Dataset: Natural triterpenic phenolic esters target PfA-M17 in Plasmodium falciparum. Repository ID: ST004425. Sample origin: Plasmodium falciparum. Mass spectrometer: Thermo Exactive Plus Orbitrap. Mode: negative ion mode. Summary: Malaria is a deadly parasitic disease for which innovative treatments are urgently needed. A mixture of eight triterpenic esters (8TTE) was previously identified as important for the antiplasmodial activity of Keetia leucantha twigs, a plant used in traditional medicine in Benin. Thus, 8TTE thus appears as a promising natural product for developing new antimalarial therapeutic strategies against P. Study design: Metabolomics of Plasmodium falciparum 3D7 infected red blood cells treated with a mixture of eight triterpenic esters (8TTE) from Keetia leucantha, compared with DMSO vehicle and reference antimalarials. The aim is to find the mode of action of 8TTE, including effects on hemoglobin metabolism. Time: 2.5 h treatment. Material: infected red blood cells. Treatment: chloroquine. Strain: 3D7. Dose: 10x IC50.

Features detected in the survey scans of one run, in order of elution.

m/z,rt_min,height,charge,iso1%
405.142,1.32,2.0e6,1,14
113.024,1.32,1.7e6,-,-
127.051,1.32,1.4e6,-,-
392.160,1.32,9.6e5,1,12
214.048,1.32,6.3e5,-,-
310.114,1.32,6.2e5,-,-
378.131,1.32,6.0e5,-,-
128.035,1.32,5.9e5,-,-
316.116,1.32,4.9e5,-,-
513.145,1.32,4.6e5,1,21
205.082,1.32,4.4e5,-,-
130.051,1.33,4.3e6,1,4
369.144,1.33,2.6e6,1,12
143.034,1.33,2.0e6,-,-
333.079,1.33,1.4e6,1,8
185.092,1.33,4.7e5,-,-
417.137,1.33,4.4e5,-,-
140.011,1.33,4.3e5,-,-
238.088,1.34,2.2e6,-,-
238.091,1.34,1.7e6,-,-
735.269,1.34,8.7e5,1,30
168.043,1.34,8.5e5,-,-
215.103,1.34,4.6e5,1,17
507.185,1.34,4.3e5,-,-
237.097,1.35,3.0e6,1,9
237.096,1.35,2.2e6,1,13
713.287,1.35,1.3e6,1,29
419.169,1.35,5.2e5,1,25
119.035,1.35,3.2e6,1,5
140.011,1.35,3.1e6,-,-
149.045,1.35,7.5e5,-,-
237.192,1.35,5.6e5,1,14
237.104,1.35,4.7e5,-,-
161.045,1.36,3.7e6,-,-
237.084,1.36,3.3e6,-,-
180.059,1.36,2.3e6,1,4
89.024,1.37,4.4e6,1,3
113.024,1.37,2.3e6,1,6
143.034,1.37,2.1e6,1,8
101.024,1.37,1.5e6,1,5
477.175,1.37,1.3e6,1,19
359.119,1.37,1.2e6,1,16
237.099,1.37,1.2e6,-,-
237.065,1.37,7.1e5,-,-
131.035,1.38,8.3e5,1,7
236.991,1.38,7.4e5,1,10
130.062,1.38,6.4e5,-,-
600.219,1.38,6.3e5,-,-
114.056,1.38,4.4e5,-,-
658.255,1.39,1.1e6,1,29
237.191,1.39,8.9e5,1,9
378.110,1.40,4.6e6,-,-
237.086,1.40,2.8e6,-,-
310.125,1.40,8.1e5,-,-
368.160,1.40,5.5e5,1,16
417.141,1.40,5.0e5,-,-
616.208,1.40,4.6e5,1,21
130.062,1.41,1.0e6,1,4
422.142,1.42,1.6e6,1,15
131.035,1.42,6.8e5,-,-
421.160,1.43,9.2e5,-,-
215.032,1.43,8.3e5,-,-
320.074,1.44,3.2e6,-,-
130.051,1.44,1.5e6,-,-
328.127,1.44,5.8e5,1,11
237.117,1.44,5.8e5,1,7
561.175,1.44,4.7e5,1,22
379.113,1.44,4.7e5,1,16
323.077,1.45,1.6e6,-,-
297.121,1.45,7.0e5,1,13
281.030,1.45,6.3e5,-,-
272.090,1.47,7.9e5,-,-
458.180,1.47,6.5e5,-,-
425.145,1.48,6.1e5,1,15
114.056,1.50,4.1e6,-,-
294.119,1.51,2.5e6,1,12
89.024,1.51,1.9e6,-,-
215.032,1.51,1.0e6,1,9
400.091,1.51,5.5e5,-,-
217.119,1.52,7.4e5,1,10
154.062,1.53,5.7e5,1,8
87.045,1.56,4.6e6,-,-
196.059,1.57,5.1e5,-,-
222.014,1.59,1.6e6,-,-
324.082,1.60,1.1e6,1,9
299.137,1.65,2.1e6,1,10
279.072,1.65,6.3e5,-,-
376.152,1.66,8.9e5,1,15
255.132,1.67,3.7e6,1,12
214.048,1.67,5.7e5,1,10
280.077,1.68,1.1e6,1,10
128.071,1.70,1.6e6,-,-
211.001,1.71,1.3e6,1,5
271.022,1.72,8.8e5,1,8
497.186,1.76,8.5e5,1,19
210.074,1.77,1.7e6,1,10
96.969,1.79,6.1e5,-,-
156.990,1.81,2.0e6,-,-
187.108,1.82,5.1e5,1,9
156.990,1.88,2.1e6,-,-
173.093,1.88,1.2e6,1,8
168.066,1.89,2.4e6,-,-
217.002,1.94,1.2e6,-,-
168.066,1.96,3.6e6,1,9
96.969,1.96,6.9e5,-,-
201.025,1.97,4.8e5,1,7
319.076,2.05,2.2e6,1,10
297.094,2.05,9.5e5,1,10
312.049,2.06,1.3e6,1,9
116.928,2.06,1.1e6,-,-
246.020,2.06,6.3e5,-,-
231.049,2.06,5.9e5,1,13
174.956,2.08,6.3e5,-,-
87.045,2.09,4.3e6,-,-
244.129,2.09,5.2e5,1,11
409.098,2.16,1.2e6,-,-
96.969,2.16,6.8e5,-,-
149.047,2.16,5.2e5,-,-
223.019,2.20,4.2e6,1,7
305.022,2.20,1.5e6,-,-
257.878,2.20,4.3e5,-,-
132.012,2.22,8.7e5,1,9
132.012,2.24,1.7e6,1,5
214.015,2.24,1.2e6,1,5
253.086,2.25,3.6e6,1,8
335.089,2.25,5.3e5,1,13
96.969,2.26,6.3e5,-,-
87.045,2.27,4.7e6,-,-
96.969,2.33,6.7e5,-,-
116.928,2.40,1.3e6,-,-
96.969,2.40,6.8e5,-,-
500.235,2.41,5.2e5,1,24
130.087,2.46,8.0e5,-,-
87.045,2.47,4.8e6,-,-
116.928,2.47,1.3e6,-,-
217.002,2.48,1.2e6,-,-
96.969,2.49,7.2e5,-,-
131.090,2.51,2.7e6,-,-
213.093,2.51,6.8e5,-,-
294.093,2.52,1.0e6,1,10
228.064,2.53,7.0e5,-,-
365.166,2.55,5.1e5,1,15
228.064,2.56,6.8e5,1,10
436.240,2.57,7.8e5,1,19
299.137,2.57,6.3e5,1,14
310.150,2.57,5.5e5,1,15
261.181,2.57,2.5e6,1,14
96.969,2.57,7.0e5,-,-
174.956,2.57,6.6e5,-,-
333.049,2.64,1.1e6,1,12
174.956,2.66,7.9e5,-,-
156.990,2.69,9.3e5,-,-
96.969,2.73,6.3e5,-,-
231.134,2.74,8.5e5,1,9
203.067,2.75,1.4e6,-,-
150.042,2.75,1.2e6,-,-
130.084,2.75,1.1e6,-,-
130.084,2.75,9.5e5,-,-
228.064,2.75,5.2e5,-,-
213.093,2.75,5.1e5,-,-
436.240,2.76,5.4e5,1,23
299.137,2.76,4.7e5,1,12
87.045,2.77,4.5e6,-,-
203.067,2.78,1.6e6,1,7
226.075,2.78,1.4e6,1,8
96.969,2.78,7.1e5,-,-
261.181,2.79,4.3e6,1,13
150.042,2.79,1.3e6,1,6
262.069,2.80,5.2e5,-,-
237.091,2.81,9.9e5,-,-
311.160,2.83,3.5e6,1,16
333.142,2.83,2.8e6,1,16
116.928,2.85,1.7e6,-,-
276.054,2.85,7.4e5,1,10
383.122,2.86,4.4e6,1,19
87.045,2.86,4.3e6,-,-
361.140,2.86,3.8e6,1,21
399.095,2.86,5.4e5,1,20
278.043,2.86,4.5e5,1,9
487.251,2.87,4.5e5,-,-
87.045,2.89,4.0e6,-,-
276.054,2.89,6.9e5,-,-
262.069,2.91,2.1e6,1,13
87.045,2.95,4.0e6,-,-
217.082,2.96,6.1e5,-,-
260.088,2.98,6.2e5,1,10
253.086,2.99,3.4e6,1,10
233.077,2.99,7.8e5,1,8
316.104,2.99,6.7e5,1,17
87.045,3.00,4.2e6,-,-
136.034,3.03,1.5e6,1,2
293.051,3.03,1.1e6,1,12
203.067,3.03,9.9e5,-,-
92.025,3.03,6.4e5,1,6
217.034,3.04,2.2e6,1,8
246.072,3.04,9.1e5,1,10
146.045,3.07,1.8e6,-,-
219.062,3.08,1.8e6,1,8
156.990,3.08,7.2e5,-,-
237.091,3.08,6.1e5,-,-
217.002,3.09,1.4e6,1,7
223.019,3.09,8.0e5,1,7
128.035,3.12,1.3e6,-,-
134.047,3.13,9.9e5,1,5
147.049,3.14,3.2e6,-,-
250.030,3.14,5.3e5,1,8
102.056,3.14,6.0e5,-,-
160.935,3.14,4.7e5,-,-
96.969,3.15,5.2e5,-,-
375.151,3.15,5.2e5,-,-
228.048,3.16,2.4e6,1,8
168.027,3.16,1.1e6,1,6
337.062,3.18,7.8e5,-,-
217.002,3.18,6.0e5,-,-
102.056,3.20,1.4e6,1,4
116.928,3.21,1.7e6,-,-
484.115,3.21,5.0e5,1,15
87.045,3.22,4.7e6,-,-
102.056,3.24,1.9e6,1,3
141.017,3.25,1.4e6,-,-
116.928,3.26,1.5e6,-,-
331.054,3.27,6.4e5,-,-
245.970,3.28,7.1e5,-,-
146.033,3.29,6.1e5,-,-
119.035,3.29,4.6e5,-,-
116.928,3.30,1.4e6,-,-
129.038,3.30,8.6e5,1,4
316.083,3.33,1.2e6,-,-
244.022,3.33,9.8e5,-,-
102.056,3.35,3.2e6,1,5
245.970,3.35,7.0e5,-,-
146.039,3.36,6.0e5,-,-
87.045,3.39,4.8e6,-,-
116.928,3.39,1.2e6,-,-
145.794,3.39,7.6e5,1,9
102.056,3.39,3.5e6,1,4
373.208,3.41,1.8e6,1,17
119.035,3.42,4.3e5,-,-
146.059,3.44,8.5e5,-,-
146.029,3.44,5.8e5,-,-
146.069,3.44,4.9e5,1,8
146.033,3.45,1.3e6,1,7
146.064,3.45,6.0e5,1,7
87.045,3.48,4.2e6,-,-
146.094,3.48,7.4e5,-,-
146.023,3.48,5.3e5,-,-
243.098,3.49,3.6e6,1,11
141.017,3.49,1.6e6,-,-
87.045,3.53,3.9e6,-,-
168.027,3.53,6.3e5,-,-
217.002,3.53,4.4e5,-,-
398.117,3.56,8.0e5,1,16
87.045,3.58,3.8e6,-,-
87.045,3.60,3.8e6,-,-
141.017,3.60,3.1e6,-,-
155.001,3.61,4.8e5,-,-
128.035,3.65,4.0e6,-,-
228.048,3.65,2.2e6,1,8
168.027,3.65,9.5e5,1,6
130.087,3.65,5.8e5,-,-
250.030,3.68,4.9e5,1,9
132.030,3.70,2.4e6,-,-
128.035,3.72,1.5e6,-,-
217.002,3.72,1.4e6,1,8
201.025,3.72,4.3e5,1,7
155.001,3.73,6.3e5,1,3
156.990,3.73,4.5e5,1,6
141.017,3.74,4.6e6,1,5
87.045,3.74,4.0e6,-,-
96.969,3.74,5.3e5,-,-
223.019,3.74,4.9e5,1,7
87.045,3.77,3.9e6,-,-
301.065,3.77,7.2e5,1,9
214.033,3.81,1.9e6,1,7
137.040,3.82,1.8e6,-,-
88.040,3.84,2.6e6,-,-
132.040,3.85,4.6e5,-,-
132.027,3.86,8.1e5,-,-
133.033,3.87,4.6e6,-,-
88.040,3.87,3.5e6,-,-
115.003,3.88,2.3e6,-,-
217.002,3.88,5.8e5,-,-
137.040,3.89,3.8e6,-,-
88.040,3.89,3.4e6,-,-
115.003,3.89,2.6e6,-,-
250.093,3.90,7.5e5,1,9
87.045,3.92,3.8e6,1,4
134.034,3.92,8.5e5,-,-
171.041,3.94,4.8e5,-,-
131.988,3.94,4.4e5,-,-
88.040,3.95,4.5e6,-,-
382.173,3.96,2.0e6,1,18
137.040,3.97,4.6e6,-,-
265.067,3.97,1.6e6,-,-
116.928,3.97,9.0e5,-,-
189.051,3.97,4.5e5,-,-
115.003,3.98,3.6e6,-,-
115.003,3.99,4.4e6,-,-
250.093,3.99,7.0e5,-,-
133.027,3.99,4.7e5,-,-
265.067,4.02,2.1e6,-,-
288.052,4.02,6.6e5,1,19
171.041,4.03,8.0e5,-,-
87.045,4.04,3.9e6,-,-
114.019,4.05,1.5e6,-,-
292.060,4.05,8.0e5,1,5
87.045,4.06,4.2e6,1,5
115.003,4.08,4.7e6,-,-
171.041,4.08,1.0e6,-,-
442.068,4.08,4.8e5,1,17
378.195,4.13,4.2e6,1,22
87.045,4.13,3.8e6,-,-
115.003,4.13,3.1e6,-,-
114.019,4.13,1.1e6,-,-
322.088,4.13,5.3e5,1,12
174.956,4.13,5.2e5,-,-
87.045,4.15,4.0e6,-,-
114.019,4.16,8.7e5,-,-
116.928,4.17,1.2e6,-,-
146.045,4.18,1.8e6,-,-
141.016,4.18,3.1e6,-,-
171.041,4.18,2.2e6,1,7
214.033,4.19,1.9e6,-,-
87.045,4.20,4.0e6,-,-
354.150,4.20,2.4e6,1,19
189.051,4.20,1.6e6,1,7
114.019,4.20,5.3e5,-,-
146.045,4.21,1.8e6,-,-
96.969,4.24,4.8e5,-,-
219.062,4.28,4.6e5,-,-
87.045,4.30,4.0e6,-,-
219.077,4.30,4.9e5,1,13
96.969,4.31,5.3e5,-,-
219.062,4.33,5.6e5,1,9
341.146,4.35,8.8e5,1,16
146.046,4.36,1.5e6,-,-
246.072,4.37,4.6e6,1,9
228.062,4.37,1.5e6,1,9
141.017,4.38,4.7e6,-,-
87.045,4.38,4.0e6,-,-
268.054,4.39,5.5e5,1,9
87.045,4.41,4.2e6,-,-
303.094,4.47,7.2e5,1,11
87.045,4.50,4.2e6,-,-
146.045,4.50,1.2e6,-,-
174.956,4.50,5.0e5,-,-
132.030,4.51,3.3e6,-,-
87.045,4.60,4.4e6,-,-
360.115,4.60,1.6e6,1,14
87.045,4.65,4.0e6,-,-
87.045,4.67,4.2e6,-,-
96.969,4.72,7.7e5,-,-
87.045,4.75,4.2e6,-,-
233.077,4.81,1.4e6,1,9
260.088,4.84,5.0e5,1,11
87.045,4.86,4.3e6,-,-
132.030,4.89,1.0e6,-,-
87.045,4.94,4.3e6,1,5
96.969,4.97,6.9e5,-,-
87.045,4.99,4.3e6,-,-
217.002,5.04,2.6e6,-,-
223.019,5.04,7.4e5,-,-
201.025,5.04,7.2e5,1,7
418.832,5.05,4.8e5,-,-
333.059,5.09,1.7e6,-,-
174.956,5.10,5.2e5,-,-
165.040,5.11,9.9e5,1,6
192.033,5.16,1.9e6,1,6
290.099,5.17,2.5e6,1,11
141.017,5.18,4.5e6,-,-
261.058,5.19,5.0e5,1,10
272.088,5.22,2.2e6,1,13
323.014,5.22,5.3e5,1,11
203.067,5.24,4.5e5,1,7
258.038,5.26,2.2e6,1,8
425.080,5.29,4.0e6,1,12
277.053,5.30,2.8e6,1,10
135.030,5.30,2.4e6,-,-
413.090,5.30,1.6e6,1,12
437.069,5.30,1.5e6,1,15
475.124,5.33,1.4e6,1,16
135.030,5.35,3.1e6,-,-
274.104,5.38,1.0e6,1,11
141.017,5.40,4.7e6,-,-
356.147,5.40,4.9e5,1,20
176.056,5.41,1.5e6,1,8
354.150,5.41,7.7e5,-,-
116.928,5.46,7.5e5,-,-
174.956,5.46,5.1e5,-,-
269.075,5.47,6.0e5,1,11
272.054,5.52,7.6e5,1,8
547.120,5.60,1.7e6,-,-
267.072,5.64,4.6e6,1,10
438.235,5.67,4.6e5,-,-
223.019,5.84,8.1e5,-,-
217.002,5.95,2.4e6,-,-
241.011,5.96,4.8e5,1,6
249.977,6.00,5.8e5,-,-
232.975,6.01,1.2e6,1,8
158.118,6.01,4.3e5,-,-
